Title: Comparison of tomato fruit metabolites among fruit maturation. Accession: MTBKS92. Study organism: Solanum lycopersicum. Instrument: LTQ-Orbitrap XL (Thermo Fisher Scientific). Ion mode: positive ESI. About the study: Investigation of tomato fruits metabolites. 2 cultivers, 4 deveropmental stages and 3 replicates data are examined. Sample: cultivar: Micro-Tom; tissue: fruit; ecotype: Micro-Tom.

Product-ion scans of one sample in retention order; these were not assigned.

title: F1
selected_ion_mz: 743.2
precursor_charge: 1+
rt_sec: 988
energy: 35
mzs: [278.6,302.7,434.8,448.6,464.7,580.6,596.7,610.6,724.9]
intensities: [0.02,1.00,0.04,0.07,0.16,0.04,0.09,0.59,0.02]

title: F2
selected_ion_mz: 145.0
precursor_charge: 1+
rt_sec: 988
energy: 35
mzs: [89.1,98.9,140.1,144.7]
intensities: [0.01,0.01,0.01,1.00]

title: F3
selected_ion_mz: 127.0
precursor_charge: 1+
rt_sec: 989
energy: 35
mzs: [59.0,87.9,126.8]
intensities: [0.01,0.01,1.00]

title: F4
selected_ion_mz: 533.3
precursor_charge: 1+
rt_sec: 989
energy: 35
mzs: [190.8,208.7,370.6,386.9,532.9]
intensities: [0.03,0.21,1.00,0.05,0.04]

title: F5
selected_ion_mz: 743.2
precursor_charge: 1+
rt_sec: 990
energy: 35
mzs: [278.7,302.8,434.8,448.7,464.7,580.8,596.6,610.5]
intensities: [0.02,1.00,0.05,0.06,0.15,0.04,0.09,0.57]

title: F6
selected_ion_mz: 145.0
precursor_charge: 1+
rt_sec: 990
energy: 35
mzs: [109.0,144.8]
intensities: [0.01,1.00]

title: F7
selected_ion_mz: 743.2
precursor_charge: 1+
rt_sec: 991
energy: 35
mzs: [302.7,303.7,448.6,449.6,464.7,465.8,581.7,597.8,610.9,611.7]
intensities: [1.00,0.74,0.05,0.08,0.08,0.18,0.06,0.15,0.20,0.71]

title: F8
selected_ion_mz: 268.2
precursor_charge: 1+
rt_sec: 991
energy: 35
mzs: [250.9,267.8]
intensities: [0.01,1.00]

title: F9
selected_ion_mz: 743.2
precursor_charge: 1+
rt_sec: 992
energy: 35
mzs: [302.7,434.7,448.7,464.9,580.6,596.6,610.6]
intensities: [1.00,0.04,0.06,0.12,0.04,0.10,0.57]

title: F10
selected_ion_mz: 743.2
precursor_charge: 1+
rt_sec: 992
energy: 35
mzs: [302.8,303.7,435.8,449.8,464.6,465.7,581.7,597.8,610.7,611.7]
intensities: [1.00,0.87,0.06,0.09,0.11,0.18,0.10,0.17,0.23,0.74]

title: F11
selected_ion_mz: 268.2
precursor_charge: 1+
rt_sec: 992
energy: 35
mzs: [250.8,267.9]
intensities: [0.01,1.00]

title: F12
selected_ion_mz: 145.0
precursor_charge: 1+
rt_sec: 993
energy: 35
mzs: [131.9,140.1,144.7]
intensities: [0.01,0.01,1.00]

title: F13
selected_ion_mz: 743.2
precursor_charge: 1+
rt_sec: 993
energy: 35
mzs: [278.7,302.8,434.8,448.7,464.7,580.6,596.8,610.6]
intensities: [0.02,1.00,0.05,0.07,0.14,0.03,0.09,0.56]

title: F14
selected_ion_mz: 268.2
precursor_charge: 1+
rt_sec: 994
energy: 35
mzs: [251.0,267.9]
intensities: [0.01,1.00]

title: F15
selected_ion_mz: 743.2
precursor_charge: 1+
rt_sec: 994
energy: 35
mzs: [302.7,303.7,449.6,464.7,465.7,596.6,597.7,610.6,611.7,725.6]
intensities: [1.00,0.87,0.09,0.13,0.17,0.06,0.22,0.18,0.77,0.07]

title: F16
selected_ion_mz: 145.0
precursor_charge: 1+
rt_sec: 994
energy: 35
mzs: [144.8]
intensities: [1.00]

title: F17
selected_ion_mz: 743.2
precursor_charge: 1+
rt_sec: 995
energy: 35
mzs: [302.8,434.9,448.6,464.7,580.3,580.9,596.6,610.6]
intensities: [1.00,0.04,0.06,0.14,0.02,0.02,0.10,0.54]

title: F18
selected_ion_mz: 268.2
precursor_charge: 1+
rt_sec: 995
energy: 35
mzs: [250.9,267.9]
intensities: [0.01,1.00]

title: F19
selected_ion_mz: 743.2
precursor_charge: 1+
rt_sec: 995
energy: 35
mzs: [302.7,303.7,435.8,449.7,464.7,465.7,596.9,597.8,610.8,611.7]
intensities: [1.00,0.88,0.06,0.07,0.10,0.14,0.06,0.15,0.23,0.66]

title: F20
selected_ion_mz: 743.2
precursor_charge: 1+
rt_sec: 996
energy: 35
mzs: [302.7,303.7,304.8,464.7,465.8,466.8,598.7,610.6,611.6,612.5]
intensities: [1.00,0.65,0.56,0.09,0.10,0.14,0.24,0.11,0.24,0.83]

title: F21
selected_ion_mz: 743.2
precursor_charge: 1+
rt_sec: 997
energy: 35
mzs: [278.7,302.8,434.9,448.7,464.7,596.6,610.5]
intensities: [0.02,1.00,0.04,0.06,0.15,0.08,0.57]

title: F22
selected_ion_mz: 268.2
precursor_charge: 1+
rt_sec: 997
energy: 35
mzs: [250.9,267.9]
intensities: [0.01,1.00]

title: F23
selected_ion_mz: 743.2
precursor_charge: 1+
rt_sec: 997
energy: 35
mzs: [302.8,303.7,449.7,464.7,465.7,581.6,596.6,597.7,610.9,611.7]
intensities: [1.00,0.88,0.09,0.09,0.16,0.05,0.05,0.19,0.22,0.62]

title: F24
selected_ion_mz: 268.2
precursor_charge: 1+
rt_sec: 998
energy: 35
mzs: [108.9,122.9,154.9,156.6,168.6,210.8,226.6,227.9,250.5,252.0]
intensities: [0.02,0.07,0.03,0.03,0.08,0.04,0.05,0.02,0.45,1.00]

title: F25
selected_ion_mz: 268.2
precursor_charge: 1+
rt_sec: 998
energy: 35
mzs: [250.9,267.8]
intensities: [0.01,1.00]

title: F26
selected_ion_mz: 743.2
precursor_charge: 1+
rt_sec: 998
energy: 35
mzs: [278.7,302.8,434.9,448.8,464.8,580.6,596.7,610.6]
intensities: [0.02,1.00,0.04,0.05,0.13,0.03,0.09,0.57]

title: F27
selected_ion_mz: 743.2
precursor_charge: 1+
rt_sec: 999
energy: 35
mzs: [302.7,303.8,449.7,464.6,465.8,581.4,596.7,597.7,610.8,611.6]
intensities: [1.00,0.82,0.07,0.09,0.17,0.06,0.07,0.13,0.29,0.73]

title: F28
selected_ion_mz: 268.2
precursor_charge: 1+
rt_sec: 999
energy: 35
mzs: [124.7,168.8,207.0,208.8,210.8,226.8,250.2,250.9,251.9,259.9]
intensities: [0.05,0.06,0.09,0.09,0.05,0.13,0.16,0.35,1.00,0.06]

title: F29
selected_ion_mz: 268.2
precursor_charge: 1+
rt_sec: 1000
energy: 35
mzs: [251.0,267.9]
intensities: [0.01,1.00]

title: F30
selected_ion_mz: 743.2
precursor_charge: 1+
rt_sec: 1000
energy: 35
mzs: [302.7,434.8,448.6,464.7,580.5,596.6,610.5]
intensities: [1.00,0.04,0.06,0.15,0.04,0.10,0.55]

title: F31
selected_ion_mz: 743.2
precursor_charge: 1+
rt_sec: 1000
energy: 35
mzs: [302.8,303.8,448.5,449.5,464.6,465.7,581.7,597.6,610.7,611.6]
intensities: [1.00,0.80,0.06,0.09,0.10,0.13,0.05,0.13,0.23,0.78]

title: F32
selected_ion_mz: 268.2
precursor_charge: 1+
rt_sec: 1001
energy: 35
mzs: [122.6,169.0,194.8,208.7,210.3,233.0,239.8,250.0,250.8,252.0]
intensities: [0.07,0.07,0.08,0.16,0.14,0.07,0.08,0.20,0.77,1.00]

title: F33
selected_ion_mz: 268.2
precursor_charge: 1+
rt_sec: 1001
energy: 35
mzs: [250.9,267.9]
intensities: [0.01,1.00]

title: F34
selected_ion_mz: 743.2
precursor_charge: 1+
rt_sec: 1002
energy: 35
mzs: [302.7,434.7,448.7,464.7,580.6,596.8,610.6]
intensities: [1.00,0.03,0.06,0.14,0.03,0.09,0.56]

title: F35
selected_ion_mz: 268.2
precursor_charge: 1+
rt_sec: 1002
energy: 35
mzs: [111.8,166.8,168.8,208.7,213.0,240.9,248.8,249.9,250.9,251.9]
intensities: [0.07,0.07,0.07,0.12,0.08,0.09,0.09,0.27,0.54,1.00]

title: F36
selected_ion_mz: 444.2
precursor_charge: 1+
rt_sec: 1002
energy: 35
mzs: [264.6,424.6,425.8,426.5,443.9]
intensities: [0.38,0.04,0.93,1.00,0.18]

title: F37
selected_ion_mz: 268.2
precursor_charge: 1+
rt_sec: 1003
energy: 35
mzs: [267.9]
intensities: [1.00]

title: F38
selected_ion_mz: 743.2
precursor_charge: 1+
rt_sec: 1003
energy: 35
mzs: [302.8,434.8,448.6,464.7,580.6,596.2,596.8,609.9,610.6]
intensities: [1.00,0.04,0.06,0.15,0.03,0.03,0.06,0.04,0.53]

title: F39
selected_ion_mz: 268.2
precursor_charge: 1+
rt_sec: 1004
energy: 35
mzs: [139.0,154.7,192.7,209.0,210.7,232.8,235.3,250.8,251.9,259.9]
intensities: [0.06,0.05,0.13,0.12,0.17,0.08,0.06,0.94,1.00,0.15]

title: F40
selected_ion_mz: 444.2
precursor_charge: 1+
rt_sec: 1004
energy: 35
mzs: [264.6,398.5,424.7,425.4,426.3,443.9]
intensities: [0.20,0.03,0.04,0.12,1.00,0.14]

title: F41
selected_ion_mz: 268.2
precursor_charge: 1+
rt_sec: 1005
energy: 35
mzs: [250.9,267.9]
intensities: [0.01,1.00]

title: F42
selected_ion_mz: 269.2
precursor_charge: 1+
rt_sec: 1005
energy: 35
mzs: [268.9]
intensities: [1.00]

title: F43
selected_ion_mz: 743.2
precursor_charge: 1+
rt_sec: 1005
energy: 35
mzs: [302.7,434.7,448.5,464.6,580.6,596.7,610.6,724.8]
intensities: [1.00,0.04,0.04,0.11,0.04,0.08,0.52,0.03]

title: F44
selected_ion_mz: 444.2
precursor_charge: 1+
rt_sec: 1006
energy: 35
mzs: [264.5,398.6,424.4,425.5,426.2,443.9]
intensities: [0.29,0.02,0.04,0.21,1.00,0.18]

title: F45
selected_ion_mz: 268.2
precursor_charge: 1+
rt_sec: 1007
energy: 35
mzs: [250.9,267.8]
intensities: [0.01,1.00]

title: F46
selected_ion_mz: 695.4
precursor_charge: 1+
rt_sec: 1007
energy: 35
mzs: [695.1]
intensities: [1.00]

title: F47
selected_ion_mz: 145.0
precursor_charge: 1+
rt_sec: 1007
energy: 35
mzs: [144.6]
intensities: [1.00]

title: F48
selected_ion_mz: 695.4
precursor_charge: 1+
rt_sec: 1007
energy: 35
mzs: [221.7,293.1,293.9,474.0,475.1,476.2,516.7,530.9,532.1,679.0]
intensities: [0.25,0.29,0.26,0.62,0.51,0.87,0.67,0.48,1.00,0.73]

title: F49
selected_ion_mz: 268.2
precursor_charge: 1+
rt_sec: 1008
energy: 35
mzs: [250.9,267.8]
intensities: [0.01,1.00]

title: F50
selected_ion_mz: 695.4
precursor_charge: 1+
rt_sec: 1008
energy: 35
mzs: [695.1]
intensities: [1.00]

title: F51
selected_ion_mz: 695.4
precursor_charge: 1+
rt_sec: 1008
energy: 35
mzs: [292.9,293.9,475.1,476.0,487.1,531.0,532.2,533.2,678.0,679.0]
intensities: [0.33,0.78,0.39,0.61,0.27,0.78,1.00,0.55,0.24,0.92]

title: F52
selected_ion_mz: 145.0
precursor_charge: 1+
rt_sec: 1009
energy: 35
mzs: [144.6]
intensities: [1.00]

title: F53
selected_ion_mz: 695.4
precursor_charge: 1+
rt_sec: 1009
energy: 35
mzs: [695.1]
intensities: [1.00]

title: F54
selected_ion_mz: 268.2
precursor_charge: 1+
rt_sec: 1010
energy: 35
mzs: [251.0,267.8]
intensities: [0.01,1.00]

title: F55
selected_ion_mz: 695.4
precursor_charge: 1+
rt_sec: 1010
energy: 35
mzs: [293.1,293.9,474.0,475.2,476.0,532.1,533.0,677.9,679.0,680.0]
intensities: [0.44,0.30,0.32,0.95,0.68,0.67,1.00,0.39,0.35,0.31]

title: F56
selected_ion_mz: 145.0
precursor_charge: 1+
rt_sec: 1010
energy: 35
mzs: [131.8]
intensities: [1.00]

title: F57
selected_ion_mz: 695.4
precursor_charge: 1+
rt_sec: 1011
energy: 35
mzs: [695.1]
intensities: [1.00]

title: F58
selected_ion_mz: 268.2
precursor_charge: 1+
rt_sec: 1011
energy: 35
mzs: [251.0,267.9]
intensities: [0.01,1.00]

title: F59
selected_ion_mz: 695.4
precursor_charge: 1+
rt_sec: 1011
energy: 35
mzs: [221.9,473.9,531.0,532.1,533.0,534.8,650.8,677.7,678.7,680.1]
intensities: [0.36,0.32,0.38,0.80,1.00,0.28,0.29,0.32,0.32,0.29]

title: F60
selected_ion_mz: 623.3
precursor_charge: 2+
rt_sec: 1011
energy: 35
mzs: [294.6,324.6,456.3,457.3,610.0,611.0,623.1,754.1,772.1,773.2]
intensities: [0.20,0.06,0.23,0.04,0.21,0.04,0.36,0.04,1.00,0.42]

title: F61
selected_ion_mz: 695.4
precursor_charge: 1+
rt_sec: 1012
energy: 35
mzs: [695.1]
intensities: [1.00]

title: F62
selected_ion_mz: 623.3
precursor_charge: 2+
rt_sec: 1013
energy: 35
mzs: [294.8,324.6,456.5,457.6,532.8,610.0,610.9,623.1,772.1,773.1]
intensities: [0.13,0.04,0.22,0.04,0.07,0.27,0.07,0.48,1.00,0.49]

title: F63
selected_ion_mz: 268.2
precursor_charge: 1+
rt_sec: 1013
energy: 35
mzs: [250.9,267.9]
intensities: [0.01,1.00]

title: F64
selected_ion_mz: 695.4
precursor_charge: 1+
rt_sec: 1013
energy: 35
mzs: [379.6,459.2,476.0,531.4,532.1,633.0,641.9,649.9,678.2,678.9]
intensities: [0.31,0.36,0.27,0.40,0.54,0.34,0.46,0.26,1.00,0.58]

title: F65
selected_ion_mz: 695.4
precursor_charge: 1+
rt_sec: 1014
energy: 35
mzs: [695.1]
intensities: [1.00]

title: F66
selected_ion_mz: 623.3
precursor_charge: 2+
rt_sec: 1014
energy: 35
mzs: [294.7,324.7,455.8,456.5,533.0,610.0,611.1,622.9,772.1,773.2]
intensities: [0.20,0.06,0.07,0.22,0.06,0.23,0.07,0.30,1.00,0.80]

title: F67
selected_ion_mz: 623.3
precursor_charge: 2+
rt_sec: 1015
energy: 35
mzs: [294.7,324.5,456.5,457.6,532.8,610.0,611.1,623.0,772.1,773.0]
intensities: [0.20,0.06,0.30,0.05,0.08,0.23,0.15,0.13,1.00,0.99]

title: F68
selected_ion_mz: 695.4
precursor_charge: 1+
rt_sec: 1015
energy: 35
mzs: [293.8,475.3,532.2,533.2,630.8,636.4,649.8,669.8,678.3,679.0]
intensities: [0.51,0.57,1.00,0.64,0.42,0.48,0.89,0.35,0.92,0.45]

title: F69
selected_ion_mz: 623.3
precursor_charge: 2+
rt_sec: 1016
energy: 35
mzs: [294.7,324.7,456.4,532.5,533.2,610.1,611.1,623.1,772.2,773.1]
intensities: [0.13,0.06,0.26,0.04,0.06,0.21,0.10,0.33,1.00,0.47]

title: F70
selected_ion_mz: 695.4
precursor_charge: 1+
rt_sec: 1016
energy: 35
mzs: [695.1]
intensities: [1.00]

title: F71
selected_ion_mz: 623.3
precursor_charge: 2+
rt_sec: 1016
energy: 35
mzs: [294.7,456.4,457.5,533.1,610.1,611.1,623.1,625.1,772.1,773.1]
intensities: [0.18,0.21,0.07,0.08,0.17,0.20,0.08,0.05,0.79,1.00]

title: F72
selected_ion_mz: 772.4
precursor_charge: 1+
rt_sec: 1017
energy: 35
mzs: [592.2,754.2,755.1,772.1]
intensities: [0.07,1.00,0.22,0.05]

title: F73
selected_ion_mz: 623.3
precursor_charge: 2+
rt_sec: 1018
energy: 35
mzs: [294.5,324.6,456.4,610.0,611.2,613.8,622.9,754.3,772.0,773.3]
intensities: [0.09,0.07,0.19,0.17,0.05,0.04,0.26,0.04,1.00,0.14]

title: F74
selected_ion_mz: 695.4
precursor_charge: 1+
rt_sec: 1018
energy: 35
mzs: [695.1]
intensities: [1.00]

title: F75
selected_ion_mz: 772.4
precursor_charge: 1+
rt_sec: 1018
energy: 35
mzs: [592.1,754.2,755.2,772.1]
intensities: [0.06,1.00,0.24,0.05]

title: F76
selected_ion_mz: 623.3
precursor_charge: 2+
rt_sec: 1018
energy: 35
mzs: [294.6,456.5,457.4,533.4,610.1,611.1,623.1,625.1,772.1,773.1]
intensities: [0.21,0.22,0.08,0.11,0.18,0.19,0.08,0.08,0.87,1.00]

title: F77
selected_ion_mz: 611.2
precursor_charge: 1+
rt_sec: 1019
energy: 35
mzs: [286.7,448.7,592.3,593.2,611.0]
intensities: [1.00,0.32,0.13,0.13,0.88]

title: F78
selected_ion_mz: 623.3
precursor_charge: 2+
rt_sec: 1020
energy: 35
mzs: [294.7,324.6,456.5,532.7,593.3,610.1,611.3,623.0,772.1,773.1]
intensities: [0.21,0.05,0.21,0.14,0.06,0.23,0.24,0.66,1.00,0.77]

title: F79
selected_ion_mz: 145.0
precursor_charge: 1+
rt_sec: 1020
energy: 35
mzs: [144.6]
intensities: [1.00]

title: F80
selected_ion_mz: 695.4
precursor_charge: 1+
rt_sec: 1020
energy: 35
mzs: [695.1]
intensities: [1.00]

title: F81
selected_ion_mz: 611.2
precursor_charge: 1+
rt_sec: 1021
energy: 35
mzs: [286.8,302.8,448.7,592.1,593.1,610.9]
intensities: [1.00,0.02,0.29,0.06,0.09,0.83]

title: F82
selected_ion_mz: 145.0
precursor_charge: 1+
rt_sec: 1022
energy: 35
mzs: [141.8]
intensities: [1.00]

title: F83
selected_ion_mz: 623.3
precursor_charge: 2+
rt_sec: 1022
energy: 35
mzs: [456.5,532.7,542.2,610.1,611.4,613.8,617.8,623.0,772.1,773.1]
intensities: [0.10,0.11,0.03,0.09,0.07,0.04,0.03,1.00,0.53,0.53]

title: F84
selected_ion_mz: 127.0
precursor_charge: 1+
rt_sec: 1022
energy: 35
mzs: [98.9,109.0,118.0,125.0,126.7]
intensities: [0.01,0.01,0.01,0.01,1.00]

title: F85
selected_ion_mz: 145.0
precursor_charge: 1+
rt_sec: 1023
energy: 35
mzs: [144.7]
intensities: [1.00]

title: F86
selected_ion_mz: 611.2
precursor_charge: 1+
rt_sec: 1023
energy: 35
mzs: [286.7,302.7,448.7,592.1,593.1,611.0]
intensities: [0.76,0.03,0.23,0.05,0.07,1.00]

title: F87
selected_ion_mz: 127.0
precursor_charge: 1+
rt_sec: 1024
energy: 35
mzs: [114.0,126.7]
intensities: [0.01,1.00]

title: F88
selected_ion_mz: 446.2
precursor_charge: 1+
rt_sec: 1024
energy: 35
mzs: [283.7,445.8]
intensities: [1.00,0.03]

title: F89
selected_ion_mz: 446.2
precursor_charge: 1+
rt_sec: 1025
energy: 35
mzs: [283.7,445.8]
intensities: [1.00,0.02]

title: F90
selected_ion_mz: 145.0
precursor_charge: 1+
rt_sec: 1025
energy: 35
mzs: [96.9]
intensities: [1.00]

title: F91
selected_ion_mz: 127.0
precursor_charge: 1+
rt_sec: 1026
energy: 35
mzs: [126.7]
intensities: [1.00]

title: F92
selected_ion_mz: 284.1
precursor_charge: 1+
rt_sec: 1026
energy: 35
mzs: [265.7,283.8]
intensities: [0.01,1.00]

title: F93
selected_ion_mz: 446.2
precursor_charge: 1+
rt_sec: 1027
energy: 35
mzs: [283.8]
intensities: [1.00]

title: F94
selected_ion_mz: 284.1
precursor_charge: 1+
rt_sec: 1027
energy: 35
mzs: [265.9,283.8]
intensities: [0.01,1.00]

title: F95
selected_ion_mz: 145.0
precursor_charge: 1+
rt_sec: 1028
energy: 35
mzs: [144.7]
intensities: [1.00]

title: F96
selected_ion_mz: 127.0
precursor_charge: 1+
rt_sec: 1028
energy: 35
mzs: [114.8,126.7]
intensities: [0.01,1.00]

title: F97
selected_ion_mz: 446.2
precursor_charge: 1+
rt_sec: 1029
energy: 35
mzs: [283.8]
intensities: [1.00]

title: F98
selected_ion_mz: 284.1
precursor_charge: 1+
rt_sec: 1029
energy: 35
mzs: [283.7]
intensities: [1.00]

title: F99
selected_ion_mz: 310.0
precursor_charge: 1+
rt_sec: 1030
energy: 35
mzs: [251.9,255.8,263.7,274.2,281.8,289.2,291.7,292.8,300.3,309.6]
intensities: [0.01,0.01,0.01,0.01,0.01,0.01,0.01,0.01,0.01,1.00]

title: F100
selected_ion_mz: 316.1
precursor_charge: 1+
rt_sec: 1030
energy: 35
mzs: [298.8,315.8]
intensities: [0.01,1.00]
